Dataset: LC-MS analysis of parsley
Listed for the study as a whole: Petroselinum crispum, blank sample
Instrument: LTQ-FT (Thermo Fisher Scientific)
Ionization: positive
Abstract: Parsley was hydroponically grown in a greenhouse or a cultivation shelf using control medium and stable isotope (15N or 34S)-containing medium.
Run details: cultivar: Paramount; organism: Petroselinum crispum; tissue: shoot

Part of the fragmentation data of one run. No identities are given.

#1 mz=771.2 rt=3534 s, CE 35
> 10 %	271.1
≤ 10 %	301.0

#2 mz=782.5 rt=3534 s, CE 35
> 10 %	764.2 / 757.6 / 738.3 / 601.0 / 557.1 / 534.1 / 513.1 / 486.2 / 469.2 / 455.3 / 429.2 / 425.0 / 410.8 / 402.3 / 381.0 / 354.1 / 336.8 / 322.8 / 310.2 / 292.9 / 278.8 / 271.1

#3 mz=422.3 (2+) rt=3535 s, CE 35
> 10 %	534.4 / 490.3 / 446.3 / 429.2 / 402.2 / 385.3 / 358.2 / 147.1
≤ 10 %	486.3 / 473.3 / 380.8 / 341.3 / 314.2 / 297.1 / 235.0 / 190.9

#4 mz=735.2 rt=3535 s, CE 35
> 10 %	719.1 / 521.2 / 520.1 / 519.1 / 273.1 / 272.0 / 271.0
≤ 10 %	701.3 / 651.1 / 503.2 / 502.0 / 489.1 / 434.6 / 351.2 / 314.2

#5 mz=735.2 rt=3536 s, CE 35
> 10 %	519.1 / 271.1
≤ 10 %	649.0 / 487.2

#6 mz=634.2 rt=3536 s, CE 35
> 10 %	618.2 / 616.4 / 615.3 / 590.3 / 553.0 / 552.3 / 544.0 / 453.1 / 452.5 / 417.2
≤ 10 %	617.2 / 611.8 / 599.2 / 589.3 / 522.3 / 476.3 / 430.5 / 403.3 / 369.1 / 367.3 / 302.5 / 270.9

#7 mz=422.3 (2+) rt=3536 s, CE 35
> 10 %	534.3 / 490.3 / 473.2 / 446.2 / 402.2 / 385.1 / 358.2 / 341.2 / 314.3 / 147.1
≤ 10 %	578.4 / 442.3 / 429.3 / 380.9 / 337.1 / 322.9 / 297.1 / 279.0 / 265.2 / 191.0

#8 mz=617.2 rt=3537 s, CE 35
> 10 %	599.3 / 589.6 / 581.4 / 573.1 / 571.4 / 567.9 / 559.6 / 555.2 / 553.4 / 550.4 / 535.3 / 483.2 / 455.2 / 451.0 / 437.1 / 414.4 / 405.0 / 337.1 / 319.2 / 293.1
≤ 10 %	584.5 / 492.4

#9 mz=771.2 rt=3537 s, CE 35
> 10 %	271.0
≤ 10 %	301.1

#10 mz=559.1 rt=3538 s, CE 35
> 10 %	541.4 / 540.2 / 523.1 / 478.0 / 394.8 / 231.0
≤ 10 %	525.1 / 524.0 / 474.1 / 455.0 / 440.3 / 438.0 / 435.1 / 422.9 / 397.4 / 395.5 / 393.3 / 376.6 / 323.1 / 270.5 / 239.2 / 227.2

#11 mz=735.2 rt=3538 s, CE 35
> 10 %	519.1 / 271.1
≤ 10 %	649.2 / 487.2 / 433.0

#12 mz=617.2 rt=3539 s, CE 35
> 10 %	607.8 / 603.4 / 602.5 / 600.7 / 599.6 / 598.9 / 585.4 / 581.4 / 573.3 / 571.2 / 545.3 / 493.1 / 489.7 / 481.1 / 455.2 / 445.3 / 405.3 / 399.1 / 381.1 / 379.3 / 351.2 / 237.3

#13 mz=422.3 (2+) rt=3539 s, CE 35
> 10 %	534.3 / 490.2 / 446.2 / 429.2 / 402.2 / 385.2 / 358.2 / 341.1 / 147.0
≤ 10 %	578.2 / 530.2 / 486.3 / 473.2 / 381.1 / 337.1 / 314.0 / 297.2 / 253.0 / 234.7 / 190.9

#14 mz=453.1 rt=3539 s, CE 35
> 10 %	435.2 / 351.1 / 309.1 / 291.1 / 271.0 / 255.1 / 147.0
≤ 10 %	393.4 / 231.2

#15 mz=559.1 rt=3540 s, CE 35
> 10 %	549.7 / 541.4 / 540.8 / 539.7 / 523.2 / 500.4 / 478.4 / 433.4 / 425.5 / 408.5 / 395.1 / 394.4 / 393.3 / 363.5 / 311.2 / 230.9 / 229.1
≤ 10 %	495.1 / 470.3 / 468.1 / 346.9 / 196.0

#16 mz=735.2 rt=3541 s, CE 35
> 10 %	519.2 / 271.0
≤ 10 %	649.2 / 487.2 / 433.2

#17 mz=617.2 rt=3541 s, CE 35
> 10 %	601.7 / 599.6 / 598.9 / 581.2 / 563.2 / 558.4 / 545.2 / 527.2 / 499.4 / 483.4 / 463.2 / 452.8 / 437.3 / 429.3 / 420.5 / 419.2 / 391.4 / 369.4 / 321.0 / 311.1 / 283.2 / 272.3

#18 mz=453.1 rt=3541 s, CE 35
> 10 %	435.3 / 434.7 / 417.0 / 395.3 / 351.1 / 309.1 / 291.2 / 271.0 / 255.0 / 231.1 / 147.1
≤ 10 %	213.3 / 165.0

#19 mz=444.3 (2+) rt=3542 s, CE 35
> 10 %	578.5 / 534.3 / 490.2 / 473.2 / 429.2 / 402.2 / 385.2 / 358.3 / 341.1 / 147.0
≤ 10 %	530.4 / 427.2 / 426.5 / 381.2 / 367.1 / 322.8 / 314.2 / 297.2 / 278.6 / 253.1 / 221.1 / 177.0

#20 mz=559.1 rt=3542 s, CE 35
> 10 %	541.1 / 528.3 / 527.5 / 494.8 / 475.0 / 460.2 / 456.3 / 433.4 / 419.4 / 413.4 / 411.4 / 397.1 / 395.2 / 394.6 / 388.1 / 385.1 / 377.0 / 369.4 / 310.8 / 293.1 / 283.4 / 230.8

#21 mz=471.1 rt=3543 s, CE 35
> 10 %	462.6 / 455.7 / 453.3 / 430.2 / 413.3 / 411.1 / 397.2 / 383.3 / 369.2 / 341.3 / 325.2 / 319.2 / 317.2 / 277.2 / 255.1 / 229.5
≤ 10 %	427.3 / 425.3 / 375.3 / 357.2 / 336.8 / 315.2

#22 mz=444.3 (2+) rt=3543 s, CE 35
> 10 %	578.3 / 534.3 / 490.3 / 429.2 / 425.0 / 402.2 / 385.3 / 358.1 / 341.3 / 147.1
≤ 10 %	517.3 / 486.2 / 473.2 / 427.2 / 381.0 / 366.9 / 336.8 / 322.9 / 297.2 / 234.9 / 190.9 / 177.0

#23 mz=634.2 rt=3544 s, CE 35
> 10 %	617.1 / 599.1 / 591.1 / 573.3 / 553.9 / 503.1 / 255.2
≤ 10 %	607.3 / 603.5 / 589.2 / 585.2 / 583.9 / 569.9 / 547.3 / 544.4 / 500.6 / 488.2 / 425.3 / 335.0 / 301.3 / 271.4 / 216.4

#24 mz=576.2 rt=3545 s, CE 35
> 10 %	558.3 / 557.4 / 395.1 / 327.2
≤ 10 %	513.2 / 328.3 / 255.2

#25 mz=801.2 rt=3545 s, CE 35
> 10 %	301.0 / 286.0

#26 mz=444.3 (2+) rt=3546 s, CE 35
> 10 %	578.4 / 534.2 / 490.3 / 473.2 / 429.1 / 402.3 / 385.3 / 358.2 / 147.1
≤ 10 %	574.4 / 530.4 / 427.3 / 426.6 / 425.1 / 380.9 / 341.2 / 297.1 / 278.7 / 265.1 / 253.3 / 190.9 / 177.2

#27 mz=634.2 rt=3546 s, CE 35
> 10 %	617.4 / 599.3 / 591.4 / 554.0 / 553.1 / 503.1 / 455.0 / 454.0 / 452.9 / 387.4 / 299.4
≤ 10 %	626.3 / 607.2 / 543.9 / 509.4 / 505.2 / 481.6 / 472.8 / 450.2 / 419.7 / 400.8 / 290.0

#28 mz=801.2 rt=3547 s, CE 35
> 10 %	301.1
≤ 10 %	286.0

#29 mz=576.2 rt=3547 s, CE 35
> 10 %	557.4 / 395.0 / 327.2
≤ 10 %	558.8 / 558.1 / 358.9 / 328.3

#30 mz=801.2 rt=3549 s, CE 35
> 10 %	301.1
≤ 10 %	286.1

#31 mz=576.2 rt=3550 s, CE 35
> 10 %	395.2 / 394.6 / 327.3
≤ 10 %	558.9 / 558.2 / 557.3 / 541.2 / 495.1 / 414.5 / 328.2 / 255.0

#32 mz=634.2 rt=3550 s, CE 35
> 10 %	617.1 / 612.5 / 599.5 / 587.4 / 553.6 / 531.0 / 503.1 / 501.2 / 453.6 / 427.2 / 271.0 / 255.1
≤ 10 %	617.9 / 607.7 / 575.3 / 573.6 / 555.3 / 554.6 / 511.3 / 496.1 / 454.4 / 305.3

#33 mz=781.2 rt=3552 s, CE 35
> 10 %	519.1 / 271.0
≤ 10 %	533.1 / 475.1 / 433.1

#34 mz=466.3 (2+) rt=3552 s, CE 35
> 10 %	578.4 / 534.3 / 490.2 / 473.1 / 446.3 / 429.2 / 402.3 / 385.2 / 358.2 / 341.1 / 147.1
≤ 10 %	622.4 / 530.4 / 517.2 / 486.4 / 447.8 / 425.1 / 381.1 / 297.3 / 278.9 / 265.1 / 191.0

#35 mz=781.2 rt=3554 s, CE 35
> 10 %	519.2 / 271.1
≤ 10 %	533.0 / 433.0

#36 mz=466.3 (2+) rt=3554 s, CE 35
> 10 %	622.3 / 578.3 / 534.2 / 517.1 / 490.3 / 473.2 / 446.3 / 429.2 / 402.3 / 385.3 / 358.2 / 147.1
≤ 10 %	561.1 / 530.2 / 486.3 / 448.2 / 425.1 / 341.1 / 336.8 / 323.0 / 297.1 / 279.1

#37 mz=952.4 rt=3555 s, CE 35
> 10 %	934.3 / 907.7 / 859.2 / 786.9 / 776.1 / 760.0 / 726.0 / 704.3 / 623.9 / 608.7 / 593.5 / 560.1 / 490.9

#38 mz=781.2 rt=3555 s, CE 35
> 10 %	519.1 / 271.0
≤ 10 %	533.2 / 433.1

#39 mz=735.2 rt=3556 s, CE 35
> 10 %	520.1 / 519.2 / 272.1 / 271.0
≤ 10 %	488.3

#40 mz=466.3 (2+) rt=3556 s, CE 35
> 10 %	622.3 / 578.4 / 534.3 / 517.3 / 490.3 / 473.3 / 446.2 / 429.3 / 402.2 / 385.3 / 381.0 / 358.2 / 341.1 / 147.0
≤ 10 %	618.4 / 561.3 / 530.3 / 486.3 / 448.4 / 297.0 / 279.0 / 221.1

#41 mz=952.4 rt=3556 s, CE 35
> 10 %	934.5 / 920.5 / 872.5 / 871.0 / 853.3 / 830.7 / 786.5 / 777.3 / 776.0 / 690.6 / 668.4 / 628.8 / 469.9 / 307.6

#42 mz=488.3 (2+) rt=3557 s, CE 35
> 10 %	622.3 / 578.4 / 534.3 / 517.1 / 473.3 / 446.3 / 429.1 / 402.2 / 385.1 / 147.1
≤ 10 %	618.4 / 561.2 / 535.4 / 530.4 / 424.9 / 341.1 / 322.8 / 279.0 / 265.0 / 234.8 / 191.0 / 177.1

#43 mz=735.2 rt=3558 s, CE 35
> 10 %	520.2 / 519.1 / 272.1 / 271.1
≤ 10 %	488.2 / 487.3

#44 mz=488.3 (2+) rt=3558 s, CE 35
> 10 %	622.5 / 578.2 / 534.3 / 517.2 / 473.3 / 471.2 / 446.2 / 429.0 / 402.3 / 385.1 / 341.2 / 147.1
≤ 10 %	574.3 / 561.2 / 530.3 / 470.5 / 468.8 / 411.0 / 358.3 / 323.0 / 265.1 / 190.8

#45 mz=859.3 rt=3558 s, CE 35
> 10 %	611.3 / 519.2 / 271.0
≤ 10 %	841.1 / 475.1 / 433.1

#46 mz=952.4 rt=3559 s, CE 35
> 10 %	920.2 / 849.9 / 787.9 / 776.3 / 362.5

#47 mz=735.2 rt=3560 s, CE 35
> 10 %	520.2 / 519.1 / 272.1 / 271.0
≤ 10 %	488.2 / 487.2

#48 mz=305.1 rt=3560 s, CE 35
> 10 %	203.0

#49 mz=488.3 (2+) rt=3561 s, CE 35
> 10 %	666.5 / 622.4 / 578.3 / 561.3 / 534.4 / 530.3 / 517.3 / 473.1 / 446.2 / 429.3 / 402.3 / 385.3 / 190.9 / 147.1
≤ 10 %	574.3 / 471.2 / 406.8 / 341.2 / 309.1 / 265.3 / 177.1 / 175.0

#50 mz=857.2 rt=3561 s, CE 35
> 10 %	519.2 / 271.0
≤ 10 %	611.2 / 433.1

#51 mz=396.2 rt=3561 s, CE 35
> 10 %	378.1 / 361.1 / 360.4 / 343.0 / 292.0 / 249.0 / 231.0 / 148.0 / 146.9 / 127.0
≤ 10 %	387.3 / 373.1 / 266.1 / 248.3 / 232.1

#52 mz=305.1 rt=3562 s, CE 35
> 10 %	203.0

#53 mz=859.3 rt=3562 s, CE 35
> 10 %	519.1 / 271.0
≤ 10 %	611.2 / 433.0

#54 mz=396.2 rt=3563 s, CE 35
> 10 %	378.2 / 361.0 / 360.2 / 343.1 / 342.5 / 249.1 / 230.9 / 148.0 / 147.0 / 127.0
≤ 10 %	387.2 / 292.1 / 248.3 / 232.1

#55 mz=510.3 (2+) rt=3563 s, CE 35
> 10 %	666.4 / 622.3 / 579.5 / 578.3 / 534.3 / 517.1 / 490.2 / 473.3 / 446.2 / 402.3 / 147.0
≤ 10 %	618.4 / 605.2 / 561.4 / 535.4 / 492.2 / 491.4 / 429.2 / 403.3 / 385.2 / 358.1 / 341.2

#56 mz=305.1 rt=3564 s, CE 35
> 10 %	203.0

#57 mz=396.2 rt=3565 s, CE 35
> 10 %	378.2 / 361.0 / 360.3 / 343.0 / 249.0 / 231.0 / 148.0 / 147.0 / 126.9
≤ 10 %	387.2 / 377.4 / 275.2 / 230.3

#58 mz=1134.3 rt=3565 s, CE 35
> 10 %	1134.0 / 934.9 / 789.2

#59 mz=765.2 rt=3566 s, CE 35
> 10 %	549.1 / 301.1
≤ 10 %	679.1 / 463.0 / 286.0

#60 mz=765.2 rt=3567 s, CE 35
> 10 %	549.1 / 301.1
≤ 10 %	678.9 / 517.2 / 463.0 / 286.2 / 258.1

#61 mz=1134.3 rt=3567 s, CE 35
> 10 %	1090.8 / 1014.0 / 952.5 / 934.8 / 788.6 / 605.2 / 604.2

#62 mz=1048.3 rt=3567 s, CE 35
> 10 %	1029.8 / 1011.3 / 987.8 / 962.2 / 949.7 / 742.3 / 705.0 / 689.4 / 653.2 / 591.6 / 557.4 / 537.1 / 519.1 / 468.5 / 395.1 / 367.4 / 311.1

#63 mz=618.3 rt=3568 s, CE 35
> 10 %	600.6 / 599.7 / 590.2 / 584.4 / 582.3 / 574.2 / 573.3 / 572.4 / 556.3 / 535.6 / 528.3 / 527.1 / 481.8 / 464.3 / 460.0 / 456.3 / 408.8 / 329.7 / 295.3 / 286.4 / 259.0 / 240.2
